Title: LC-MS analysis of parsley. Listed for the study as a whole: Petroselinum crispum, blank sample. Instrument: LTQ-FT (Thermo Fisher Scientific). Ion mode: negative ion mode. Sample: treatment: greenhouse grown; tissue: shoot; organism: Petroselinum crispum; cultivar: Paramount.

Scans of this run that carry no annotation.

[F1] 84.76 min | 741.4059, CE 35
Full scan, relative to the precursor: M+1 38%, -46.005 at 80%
723.5488(1155); 714.4108(2113);
696.1830(4895); 674.5239(1484);
511.4062(1108); 506.1539(2445);
505.3826(10000); 479.4623(1860);
412.2501(2040); 280.3060(1196)

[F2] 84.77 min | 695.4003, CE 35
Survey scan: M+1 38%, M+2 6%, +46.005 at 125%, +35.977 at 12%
678.3989(10000); 677.4100(9688);
632.0685(8281); 631.4331(2917);
478.4700(3813); 463.1266(6494);
442.1957(3638); 416.4359(3003);
249.2395(2800); 227.1945(2959)

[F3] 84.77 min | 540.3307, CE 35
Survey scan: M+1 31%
480.3366(10000)

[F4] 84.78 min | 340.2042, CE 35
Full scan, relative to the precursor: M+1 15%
325.1915(589); 322.3620(1240);
321.3572(1499); 275.2314(850);
244.0852(580); 189.2288(3694);
185.0769(926); 183.9466(2798);
182.9490(10000); 135.0437(879)

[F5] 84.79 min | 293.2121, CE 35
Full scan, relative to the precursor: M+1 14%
275.2598(10000); 265.2543(1772);
249.2140(2292); 236.0349(1389);
224.1480(1991); 223.0663(1053);
205.1662(2426); 196.1436(1121);
195.1878(4304); 179.0645(1940)

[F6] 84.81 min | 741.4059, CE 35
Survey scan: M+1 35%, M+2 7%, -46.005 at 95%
724.6595(2177); 723.3107(2910);
698.2192(1276); 697.2667(1462);
595.1965(1025); 593.1360(818);
506.4863(1017); 505.4355(10000);
412.0994(2352); 311.2456(934)

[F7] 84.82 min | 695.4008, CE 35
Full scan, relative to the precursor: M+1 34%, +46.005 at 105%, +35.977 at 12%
678.7377(5156); 677.9983(10000);
650.3494(1991); 631.9881(8633);
628.6083(1696); 463.3107(3022);
445.2322(2537); 442.4569(4978);
441.3638(4209); 249.1944(1719)

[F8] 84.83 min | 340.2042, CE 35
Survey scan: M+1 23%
323.1080(693); 322.1658(655);
321.3342(1841); 296.6814(745);
275.3022(759); 189.1541(3301);
184.9729(659); 184.0209(2178);
182.9573(10000); 135.0606(662)

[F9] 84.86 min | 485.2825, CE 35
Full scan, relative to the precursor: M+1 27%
471.3003(1085); 470.3124(6572);
469.2732(10000); 430.3001(632);
429.2631(3579); 428.3379(2593);
427.4205(680); 422.4205(1377);
421.3734(4663); 280.1131(5093)

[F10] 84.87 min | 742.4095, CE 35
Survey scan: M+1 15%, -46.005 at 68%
727.8648(2482); 724.6275(3110);
723.2017(2241); 696.3585(5444);
680.2157(2759); 673.9785(2477);
506.2662(3196); 505.3559(10000);
474.3348(2666); 372.3876(1957)

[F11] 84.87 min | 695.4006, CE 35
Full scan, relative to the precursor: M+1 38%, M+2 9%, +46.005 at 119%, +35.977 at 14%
678.4653(10000); 677.6625(4546);
632.0212(8452); 577.3903(2329);
464.3054(4592); 463.3608(4607);
441.3612(7246); 415.3801(4985);
279.3500(3064); 249.0990(3125)

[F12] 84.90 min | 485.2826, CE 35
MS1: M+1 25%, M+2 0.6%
471.3535(940); 470.2884(6860);
469.3250(10000); 430.3354(883);
429.2759(4194); 428.2629(2529);
427.4639(967); 422.3369(1389);
421.3168(4683); 280.2319(5259)

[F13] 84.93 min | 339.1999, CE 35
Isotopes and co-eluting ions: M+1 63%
321.2069(1716); 295.2728(935);
275.2972(487); 239.1351(619);
197.0031(605); 184.0824(512);
182.9634(10000); 169.9601(651)

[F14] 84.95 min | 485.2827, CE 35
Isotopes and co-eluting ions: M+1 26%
471.3250(804); 470.3013(5928);
469.3442(10000); 455.3027(731);
429.2370(3577); 428.2906(2213);
427.4253(711); 422.4146(1184);
421.3718(4922); 280.1862(5054)

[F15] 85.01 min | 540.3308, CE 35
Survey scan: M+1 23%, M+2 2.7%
523.4265(1555); 495.4421(464);
481.2704(10000); 480.4649(6631)

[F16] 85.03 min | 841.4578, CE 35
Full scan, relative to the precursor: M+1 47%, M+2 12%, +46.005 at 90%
795.1003(1731); 756.9763(3682);
690.4865(2058); 647.1392(3145);
629.1574(5352); 609.1140(4878);
591.3113(10000); 557.2728(1688);
397.0809(7148); 379.1979(4700)

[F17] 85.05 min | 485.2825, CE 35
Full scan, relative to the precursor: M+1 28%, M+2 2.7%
471.2952(5454); 470.3860(10000);
469.4594(6357); 430.3742(3303);
429.2902(4426); 428.2976(1835);
422.4418(5278); 421.3531(2336);
281.2347(2754); 280.1438(4812)

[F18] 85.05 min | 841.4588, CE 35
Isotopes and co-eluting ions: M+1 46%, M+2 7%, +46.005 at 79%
823.2353(2076); 797.1383(886);
647.1576(4036); 629.3440(2727);
609.2427(2524); 591.2964(10000);
415.3275(1039); 396.9838(2585);
379.1114(3733); 249.0318(853)

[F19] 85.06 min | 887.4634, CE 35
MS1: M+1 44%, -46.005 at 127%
866.9841(10000); 827.1776(3279);
821.0632(3455); 817.3167(4304);
785.1452(3564); 776.5608(5171);
691.7173(3594); 635.1673(3838);
545.2096(3733); 520.9529(3313)

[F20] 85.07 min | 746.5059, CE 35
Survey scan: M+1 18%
682.0937(5308); 681.1850(2710);
510.3000(1881); 509.3690(2817);
508.3425(2427); 507.4767(1113);
416.1807(1442); 279.2274(8418);
256.3175(2703); 255.2732(10000)

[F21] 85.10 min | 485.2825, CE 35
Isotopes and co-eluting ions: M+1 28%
471.3600(4219); 470.3045(10000);
469.2025(3220); 430.2824(3201);
429.2462(2600); 428.4600(1193);
422.3487(4924); 421.4217(1311);
281.2322(2080); 280.0687(3320)

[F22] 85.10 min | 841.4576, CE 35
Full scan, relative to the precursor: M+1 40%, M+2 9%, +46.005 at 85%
797.3600(1764); 776.9435(1477);
647.0665(6040); 629.0063(5054);
609.1910(4382); 591.1866(10000);
397.2562(6450); 379.0142(4473);
360.8424(2017); 305.1394(1274)

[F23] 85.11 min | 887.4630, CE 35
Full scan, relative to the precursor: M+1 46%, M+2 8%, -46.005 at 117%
869.1360(10000); 853.1788(3000);
851.6677(6235); 802.5525(4421);
791.4827(5073); 781.3954(7402);
743.5492(4338); 737.1104(3774);
685.8631(3892); 547.2073(4431)

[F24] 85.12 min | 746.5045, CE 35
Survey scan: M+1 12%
682.1457(4053); 681.5336(2198);
509.9046(2595); 507.3788(1757);
490.2802(1714); 415.1806(1626);
280.2735(3809); 279.2288(10000);
256.2265(4597); 255.2108(8374)

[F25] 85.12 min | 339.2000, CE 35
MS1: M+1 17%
321.2567(1783); 295.2426(787);
275.2250(618); 197.0759(551);
184.0813(1017); 182.9621(10000);
169.9402(556)

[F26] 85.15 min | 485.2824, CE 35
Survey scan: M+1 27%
471.3625(4827); 470.3741(10000);
469.5533(2452); 456.3039(1118);
430.3252(3069); 429.4423(3210);
428.5170(2035); 422.4147(4238);
281.2482(2319); 280.1685(2837)

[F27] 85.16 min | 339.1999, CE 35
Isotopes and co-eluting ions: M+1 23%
321.3314(1653); 295.2631(979);
239.1001(465); 197.0342(495);
184.1124(959); 183.0684(10000);
170.0506(555)

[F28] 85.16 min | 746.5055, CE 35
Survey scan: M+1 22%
700.1207(2057); 681.8686(5376);
510.3240(1403); 509.2977(5317);
508.3049(2224); 507.3270(1425);
415.1120(2595); 279.2945(9507);
256.3078(2644); 255.2827(10000)

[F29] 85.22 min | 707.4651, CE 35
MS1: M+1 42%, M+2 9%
689.6534(1274); 681.1251(732);
664.1969(1072); 648.4590(514);
645.9044(461); 609.5099(560);
280.2265(4958); 279.3436(10000);
278.2978(4673); 277.3105(3889)

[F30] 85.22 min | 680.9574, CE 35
662.6177(3794); 637.3277(7251);
636.0282(10000); 634.6752(4312);
620.6359(3406); 605.0921(6621);
577.1066(4089); 519.2709(3337);
481.1121(7485); 219.1200(3291)
